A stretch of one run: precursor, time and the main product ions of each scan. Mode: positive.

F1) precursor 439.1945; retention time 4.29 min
89.064|8
119.087|14
161.985|10
179.001|8
186.908|8
213.143|11
222.144|9
235.167|9
246.968|9
259.083|10
314.875|12
319.154|10
320.159|12
321.256|8
344.058|10
382.155|10
437.170|12
439.200|100

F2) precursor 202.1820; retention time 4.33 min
155.976|10
174.187|28
182.960|4
184.170|31
202.183|100

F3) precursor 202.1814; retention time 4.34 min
80.993|3
139.071|3
156.172|2
157.179|3
159.939|2
174.166|6
174.188|34
175.188|3
176.194|3
183.854|3
184.168|9
199.062|2
202.181|100

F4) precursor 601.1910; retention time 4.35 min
82.945|10
87.045|11
89.058|8
125.088|12
133.086|8
133.969|10
193.040|10
207.065|13
210.117|10
212.915|8
215.087|10
219.140|9
314.082|11
359.082|8
474.669|10
598.328|9
599.224|8
601.186|100

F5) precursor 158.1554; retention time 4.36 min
90.952|7
102.089|14
129.996|7
130.021|8
131.976|9
144.968|5
158.155|100

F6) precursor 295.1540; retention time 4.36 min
107.090|7
118.075|7
135.078|6
135.115|7
145.104|8
153.130|7
166.941|5
175.108|8
216.094|5
220.989|7
233.113|7
235.131|5
235.989|6
263.144|4
267.006|7
277.091|6
288.184|7
295.150|100

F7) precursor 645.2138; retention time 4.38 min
144.080|7
163.033|12
215.033|11
232.134|9
243.160|9
247.938|9
299.169|9
321.105|10
338.170|12
368.173|8
384.759|7
450.711|9
521.697|8
559.044|7
592.519|7
643.246|11
643.393|8
645.218|100

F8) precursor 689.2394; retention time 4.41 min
147.106|5
149.023|7
163.032|9
244.158|6
273.046|5
331.109|6
377.191|5
401.021|6
413.163|6
427.260|5
473.206|6
489.241|6
563.391|8
606.313|6
617.142|7
618.008|7
622.301|5
689.241|100

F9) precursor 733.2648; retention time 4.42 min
193.120|8
217.014|9
221.024|8
239.173|11
286.111|9
288.842|12
323.096|8
331.148|9
386.087|12
482.544|10
497.209|8
611.787|8
645.223|8
683.081|8
686.045|9
691.251|8
729.346|11
733.267|100

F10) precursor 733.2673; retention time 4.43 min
89.060|4
110.070|4
169.099|4
193.053|9
243.146|5
250.167|4
265.158|5
275.141|4
303.149|4
341.236|4
350.187|6
441.172|5
574.304|6
616.885|4
664.947|4
665.403|4
731.000|6
733.269|100

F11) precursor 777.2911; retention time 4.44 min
104.995|6
135.082|6
193.046|9
216.039|6
348.674|6
386.102|7
419.230|9
430.129|10
474.155|8
525.043|7
553.836|6
557.320|6
666.998|6
670.513|7
744.434|6
763.552|7
774.339|9
777.294|100

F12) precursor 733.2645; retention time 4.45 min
133.083|14
149.023|11
210.118|8
215.034|8
257.125|9
280.863|11
310.972|9
325.074|10
353.103|9
387.097|14
403.005|8
403.150|12
437.183|9
484.019|8
518.059|13
622.974|11
702.159|8
733.270|100

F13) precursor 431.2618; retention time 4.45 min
81.071|7
117.098|10
133.090|11
136.976|7
174.138|8
178.133|8
187.155|11
243.079|8
250.923|7
279.089|9
297.167|7
349.060|7
365.140|9
379.002|7
389.936|7
395.049|9
429.249|16
431.264|100

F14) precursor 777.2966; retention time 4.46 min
136.999|4
142.948|5
178.048|5
193.046|7
268.244|4
269.080|5
373.237|5
386.110|7
479.218|6
480.259|4
487.063|4
497.020|5
602.099|4
713.414|4
719.168|5
773.349|5
775.347|6
777.298|100

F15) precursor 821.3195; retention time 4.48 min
101.095|4
133.089|4
149.023|3
193.045|4
215.035|5
237.073|4
292.909|4
303.178|5
374.966|5
385.095|8
386.098|9
483.210|5
507.593|4
603.037|4
705.740|6
716.874|5
817.387|4
821.318|100

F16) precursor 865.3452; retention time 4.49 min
133.088|3
189.131|5
194.053|4
215.035|4
237.077|5
270.844|4
385.092|8
459.011|3
494.281|3
507.283|4
588.412|3
649.724|4
693.282|3
707.908|3
861.370|4
861.421|4
862.389|3
865.346|100

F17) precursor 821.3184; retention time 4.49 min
95.089|7
121.065|8
162.919|8
183.080|7
193.052|13
206.046|7
215.034|7
226.210|8
240.003|8
248.115|7
298.895|9
306.878|7
335.167|9
343.085|8
415.266|9
537.183|8
818.348|7
821.324|100

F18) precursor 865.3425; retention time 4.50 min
133.087|5
168.048|4
193.041|4
198.128|4
249.014|4
269.093|4
378.725|4
386.084|5
439.256|4
507.287|5
578.119|4
681.349|4
698.556|5
818.216|4
827.087|5
861.381|6
862.409|7
865.347|100

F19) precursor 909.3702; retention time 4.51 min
133.087|6
142.931|4
167.082|5
193.053|6
297.159|4
327.203|5
386.096|9
430.135|11
430.919|6
507.293|8
520.554|5
584.097|6
608.863|5
699.331|7
773.370|5
876.804|6
907.358|7
909.370|100

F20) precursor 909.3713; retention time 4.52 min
88.049|6
133.091|5
134.094|5
163.112|5
183.026|4
194.052|5
199.123|5
233.158|5
237.073|4
265.170|4
385.101|5
386.097|6
386.206|5
416.045|3
551.319|4
555.400|4
888.401|5
909.368|100

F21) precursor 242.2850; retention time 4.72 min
136.931|7
142.153|5
168.118|9
194.968|8
209.150|6
242.287|100

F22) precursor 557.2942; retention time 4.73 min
117.090|6
175.133|8
189.129|5
229.122|7
233.176|11
345.118|7
369.195|6
468.564|6
471.038|6
492.980|6
499.327|6
507.344|6
512.000|11
513.194|10
554.242|6
555.247|6
555.285|6
557.294|100

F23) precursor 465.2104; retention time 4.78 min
113.098|7
134.095|6
138.988|8
139.080|6
143.083|6
147.122|6
175.109|7
226.131|12
282.922|7
297.041|7
327.137|7
343.202|12
345.168|24
389.217|7
405.180|11
407.203|14
447.032|6
465.216|100

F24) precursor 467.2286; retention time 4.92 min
117.081|6
134.105|6
145.106|7
147.119|19
163.153|9
171.108|5
217.123|7
343.136|5
347.187|14
389.259|5
391.144|11
407.205|22
409.155|13
409.192|9
414.162|5
428.296|5
465.215|11
467.226|100

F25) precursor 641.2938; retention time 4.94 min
193.049|8
199.152|6
218.101|7
289.077|6
293.153|7
319.235|6
341.011|9
343.129|100
344.133|14
345.125|9
361.130|6
393.208|12
456.165|7
462.226|8
471.086|6
577.301|6
639.452|7
641.286|11

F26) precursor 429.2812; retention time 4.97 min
107.076|6
123.084|6
127.111|6
131.087|10
141.091|7
179.151|6
193.148|8
194.879|8
199.071|12
270.196|7
279.170|10
311.143|7
328.287|7
389.127|7
413.160|7
413.214|7
427.098|7
429.287|100

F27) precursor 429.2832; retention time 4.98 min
99.115|7
103.039|6
119.087|6
225.005|12
245.083|6
251.166|7
270.103|6
339.025|6
343.028|8
354.229|8
381.283|7
387.237|9
391.152|8
404.156|5
407.188|10
427.222|9
427.266|7
429.283|100

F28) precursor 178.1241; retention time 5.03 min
119.045|15
120.055|5
128.080|9
134.975|9
153.935|8
166.988|7
178.123|100

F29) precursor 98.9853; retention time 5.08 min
80.972|5
87.005|19
96.010|12
98.985|100

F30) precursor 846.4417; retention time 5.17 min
119.086|77
120.090|9
129.056|7
133.065|4
135.082|27
136.085|5
147.067|4
281.140|9
415.213|100
416.213|29
417.223|4
432.239|28
433.242|11
437.197|39
438.192|7
669.411|4
842.348|3
843.332|3

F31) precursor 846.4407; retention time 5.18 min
119.087|65
120.091|10
129.057|3
135.082|18
281.143|11
295.122|4
367.872|2
414.830|2
415.212|100
416.214|27
417.226|4
423.294|2
432.239|38
433.247|7
437.191|42
438.194|2
439.193|3
772.351|2

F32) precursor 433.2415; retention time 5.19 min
107.086|3
119.087|100
120.089|10
129.055|5
135.082|46
136.084|6
156.090|3
281.135|15
341.140|3
387.147|5
388.160|3
389.111|2
405.160|7
415.213|22
416.210|6
423.176|6
428.174|5
429.186|3

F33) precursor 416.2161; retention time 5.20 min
81.032|1
83.051|1
91.053|3
95.019|1
107.085|3
119.087|100
120.089|9
131.063|1
133.065|3
135.082|15
136.083|3
147.069|2
185.129|1
281.131|2
356.807|1
357.143|2
391.140|2
416.218|4

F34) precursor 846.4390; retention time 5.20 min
81.072|5
93.071|4
118.072|6
119.087|57
120.088|10
135.083|23
145.102|4
147.065|4
281.135|7
310.230|5
415.212|100
416.217|27
425.261|6
432.238|23
433.244|20
437.196|29
541.310|5
680.970|5

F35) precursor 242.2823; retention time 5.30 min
85.091|3
123.112|3
124.121|6
125.923|4
135.077|5
148.976|5
202.203|3
228.278|7
240.239|3
242.285|100

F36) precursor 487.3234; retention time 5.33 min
89.060|7
95.083|7
102.068|9
175.127|8
179.151|10
196.132|12
229.165|8
233.188|13
247.177|8
353.233|9
383.160|8
413.253|8
421.138|39
437.199|9
442.189|17
444.148|14
478.266|8
487.323|100

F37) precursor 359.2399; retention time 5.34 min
154.099|7
160.047|6
213.162|5
247.043|8
251.243|7
291.106|9
323.241|9
341.260|6
357.150|100
357.234|7
357.402|5
359.242|85

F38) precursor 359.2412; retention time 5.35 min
137.130|7
147.114|7
163.078|7
201.161|7
217.071|7
220.025|5
223.173|5
268.103|7
281.145|5
307.254|7
314.907|6
326.662|6
343.271|7
346.131|6
356.377|7
357.143|69
357.271|7
359.242|100

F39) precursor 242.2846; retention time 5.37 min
85.104|13
123.116|5
125.097|7
215.787|4
242.287|100

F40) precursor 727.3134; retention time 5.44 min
143.087|8
173.129|7
197.134|11
225.164|16
286.189|8
427.210|9
473.298|8
486.253|9
545.267|10
605.291|9
607.272|11
665.310|27
667.284|12
667.317|14
668.305|9
671.236|7
725.337|81
727.319|100

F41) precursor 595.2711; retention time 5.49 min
85.106|8
89.062|10
124.081|10
133.100|9
173.114|12
207.127|10
227.181|9
273.181|12
290.191|9
395.248|14
415.213|14
416.217|16
475.227|11
535.245|19
552.260|10
581.281|11
592.325|14
595.278|100

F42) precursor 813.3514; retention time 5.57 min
155.090|7
175.108|6
249.110|6
309.219|11
311.206|15
371.166|7
371.220|7
483.295|6
573.241|7
631.317|9
746.338|6
751.344|8
752.346|13
753.332|27
754.337|10
809.552|7
811.369|56
813.353|100

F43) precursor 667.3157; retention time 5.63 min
133.091|35
145.098|55
147.122|46
159.113|40
171.117|39
185.135|39
308.732|41
427.245|42
429.231|34
467.257|36
489.261|33
547.284|62
549.272|100
550.296|57
587.317|74
607.313|63
609.282|96
610.285|46

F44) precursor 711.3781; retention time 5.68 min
117.090|19
131.072|10
174.133|13
177.115|15
371.165|100
372.166|19
385.138|10
385.176|73
386.185|27
387.174|13
419.178|11
551.324|11
645.524|14
661.390|11
695.342|10
708.945|14
709.071|11
709.351|11

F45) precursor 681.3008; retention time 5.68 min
85.104|9
89.061|8
122.110|8
128.063|8
133.085|17
164.105|10
239.151|9
273.219|13
341.220|10
359.221|22
381.197|9
441.241|8
517.010|8
621.291|12
640.703|9
679.447|10
679.745|9
681.311|100

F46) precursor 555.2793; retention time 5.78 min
88.048|6
89.061|17
93.067|8
133.089|8
135.087|9
164.181|7
177.127|9
183.140|9
198.191|9
241.124|8
322.875|7
338.164|10
349.717|7
435.239|14
495.251|12
496.265|9
553.297|13
555.275|100

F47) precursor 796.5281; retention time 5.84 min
89.060|50
117.090|41
164.156|51
177.115|49
236.150|40
354.320|39
415.179|44
436.266|43
529.341|41
548.663|50
617.326|44
657.401|66
673.687|43
741.674|48
746.969|52
792.564|100
793.565|82
794.576|61

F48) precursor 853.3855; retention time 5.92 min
121.098|7
212.157|7
289.217|7
385.189|8
433.227|15
439.229|34
440.242|8
493.256|10
542.332|8
553.268|9
613.292|12
733.332|8
792.812|8
793.356|23
794.356|8
850.481|7
851.362|8
853.383|100

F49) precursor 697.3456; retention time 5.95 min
145.103|9
147.043|7
178.121|8
336.237|7
397.238|12
443.173|7
451.218|7
515.304|12
517.289|14
575.311|12
577.298|45
635.346|25
636.349|9
637.321|20
638.346|18
694.337|9
695.365|60
697.337|100

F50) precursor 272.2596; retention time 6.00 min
81.070|8
95.049|4
119.092|7
125.005|8
151.150|5
166.068|3
169.086|5
212.245|4
213.243|4
230.250|45
231.262|9
231.867|3
233.024|3
254.250|12
272.261|100

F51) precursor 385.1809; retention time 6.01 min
85.101|10
121.102|7
133.107|8
171.000|8
197.053|8
204.179|7
214.114|11
219.209|6
227.102|7
228.972|10
297.244|7
322.081|9
325.157|6
337.993|9
342.214|7
356.230|8
368.266|7
385.179|100

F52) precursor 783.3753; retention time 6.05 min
119.090|12
159.120|10
421.266|14
423.254|12
481.289|11
482.305|8
542.317|9
543.293|12
603.333|14
661.347|10
663.327|14
721.360|9
722.375|10
723.366|26
779.377|12
781.404|78
781.489|13
783.377|100

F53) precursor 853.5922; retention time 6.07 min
133.092|3
147.121|3
177.111|4
178.123|3
212.129|2
249.144|2
271.197|2
385.172|3
433.241|3
487.314|3
582.655|2
736.387|2
773.374|3
793.361|5
795.425|3
849.629|3
850.656|2
853.587|100

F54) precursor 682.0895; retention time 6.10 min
89.060|100
133.087|62
144.077|28
166.093|26
177.111|51
199.126|18
221.136|41
243.151|17
247.206|17
265.167|20
276.158|29
291.238|20
407.209|26
674.424|17
676.744|24
680.085|47
680.433|31
682.085|50

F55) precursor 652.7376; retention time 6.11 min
85.104|30
89.061|100
102.069|30
133.087|68
144.078|33
155.107|21
177.113|25
210.117|20
221.143|31
232.126|21
247.210|21
276.162|27
283.175|32
289.695|21
647.389|26
650.749|32
651.088|44
652.741|58

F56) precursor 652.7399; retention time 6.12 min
89.061|91
127.148|20
131.071|18
133.087|100
147.083|18
165.090|20
177.114|78
188.107|46
221.136|25
247.207|39
291.233|23
407.203|26
451.234|22
645.400|17
647.054|26
650.751|44
651.086|27
652.733|73

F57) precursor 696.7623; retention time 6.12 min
89.060|100
131.073|23
133.087|71
177.110|36
188.108|29
291.231|23
451.226|23
457.261|20
517.280|23
577.300|26
635.338|33
636.342|22
637.318|65
689.097|24
690.753|28
694.774|97
695.110|62
696.766|93

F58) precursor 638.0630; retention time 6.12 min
85.103|30
87.044|45
89.061|99
121.067|31
133.087|100
144.079|26
177.114|84
188.104|32
221.139|24
232.133|36
247.208|29
254.144|32
291.230|49
630.730|31
632.385|32
636.073|44
636.406|26
638.060|82

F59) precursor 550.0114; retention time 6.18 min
85.102|32
87.045|18
89.061|74
121.066|36
124.081|20
133.087|100
144.077|25
155.101|21
166.091|30
177.113|78
188.104|21
199.127|20
210.119|27
221.141|30
247.206|26
291.234|26
451.234|25
550.006|18

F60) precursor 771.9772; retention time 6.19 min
85.103|9
89.061|31
121.066|12
133.087|52
165.091|8
166.091|9
177.115|26
221.140|13
247.207|23
265.166|11
291.234|20
407.209|12
451.227|9
495.256|8
760.472|8
768.985|96
769.488|100
769.987|44

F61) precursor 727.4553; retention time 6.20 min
85.103|9
87.045|13
89.061|34
121.066|14
124.082|8
133.087|41
177.113|34
221.143|11
243.153|10
247.205|22
265.163|11
291.234|22
407.204|8
495.261|9
716.444|9
723.482|9
724.958|100
725.459|62

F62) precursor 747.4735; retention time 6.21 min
87.045|8
89.061|35
121.067|8
133.087|42
166.092|10
177.113|19
199.124|8
221.142|15
247.208|18
291.232|17
407.204|9
451.228|13
735.980|10
738.963|8
744.493|34
744.993|31
745.494|19
747.473|100

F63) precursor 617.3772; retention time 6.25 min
89.060|17
133.088|21
155.103|5
177.112|13
221.139|7
227.200|5
243.151|5
265.167|5
287.947|4
291.229|7
393.968|4
477.993|5
540.008|10
606.384|10
606.876|5
614.893|36
615.395|30
617.371|100

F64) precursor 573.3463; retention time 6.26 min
85.103|6
89.061|17
121.064|8
133.087|18
155.101|5
177.112|12
188.105|6
199.128|5
221.140|7
227.203|10
232.130|4
247.207|5
291.233|8
562.354|6
562.853|4
570.872|15
571.368|15
573.344|100

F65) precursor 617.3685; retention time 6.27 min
89.061|17
121.065|7
133.087|14
177.114|12
221.138|5
227.203|16
245.936|6
246.922|6
393.970|9
413.976|6
455.992|7
477.995|6
540.007|13
606.384|7
606.878|6
614.896|28
615.395|18
617.371|100

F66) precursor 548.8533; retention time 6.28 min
85.102|39
89.061|97
121.066|62
133.087|100
165.090|33
166.091|27
177.112|50
221.139|31
232.133|35
247.204|48
291.231|36
311.206|23
407.213|21
477.276|31
537.863|21
540.342|66
540.838|33
548.854|99

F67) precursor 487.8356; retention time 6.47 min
89.062|61
121.065|15
133.087|100
144.076|19
166.088|16
177.115|39
210.120|27
248.212|15
272.205|16
312.166|14
324.723|16
335.259|18
352.210|24
359.208|23
374.220|15
384.234|23
395.226|29
487.841|31

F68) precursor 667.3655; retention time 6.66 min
98.072|5
425.304|7
427.277|4
485.320|5
487.314|9
500.173|5
546.307|6
547.332|21
548.317|6
605.347|7
607.349|23
608.350|12
609.349|6
663.466|5
664.382|5
664.468|11
665.388|30
667.368|100

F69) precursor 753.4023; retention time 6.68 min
261.002|3
325.277|4
451.287|3
453.310|4
513.315|7
514.318|3
571.375|3
573.341|10
633.353|7
634.365|7
691.384|4
692.415|4
693.384|20
694.379|3
750.402|6
751.424|23
751.510|20
753.403|100

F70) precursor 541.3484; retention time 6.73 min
89.059|9
102.068|5
127.150|5
133.087|8
165.092|5
166.094|5
177.111|11
188.100|6
323.230|4
367.257|6
419.917|3
439.250|7
441.236|4
475.758|3
530.360|6
530.851|4
538.861|4
541.348|100

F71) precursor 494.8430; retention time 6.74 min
89.062|100
133.087|70
144.083|23
177.114|45
210.119|30
221.142|27
232.132|50
233.226|24
375.250|34
395.229|35
396.229|25
435.272|98
475.299|21
486.334|31
486.826|31
493.273|23
493.315|84
494.840|25

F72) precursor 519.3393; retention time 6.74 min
83.088|4
89.061|18
99.117|5
125.131|5
133.086|11
166.092|7
177.112|9
188.104|5
210.118|12
271.267|7
377.214|4
417.245|7
417.737|4
508.346|12
509.349|7
516.847|10
517.361|7
519.333|100

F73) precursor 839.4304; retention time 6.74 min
133.083|5
157.103|5
479.320|6
539.335|13
597.383|7
599.356|10
657.408|4
659.383|9
717.414|5
718.430|5
719.384|13
720.401|9
777.439|8
779.425|20
780.421|8
836.501|6
837.458|30
839.440|100

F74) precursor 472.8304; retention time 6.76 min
85.103|24
89.062|100
133.088|87
144.079|28
155.098|22
166.091|35
177.113|76
188.107|23
221.140|23
232.135|22
251.046|57
307.108|47
363.171|36
370.746|21
373.213|42
413.292|21
464.313|36
464.805|20

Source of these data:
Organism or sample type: Homo sapiens
Acquired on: maXis impact HD
Preparation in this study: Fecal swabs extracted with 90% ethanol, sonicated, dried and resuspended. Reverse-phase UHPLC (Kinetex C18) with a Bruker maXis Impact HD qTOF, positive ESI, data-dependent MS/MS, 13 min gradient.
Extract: 90% ethanol-water
Material: stool (fecal swab)
Method: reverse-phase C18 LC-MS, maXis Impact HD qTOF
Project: American Gut Phase 1 - Metabolomics
Keywords: human, stool, fecal, metabolome
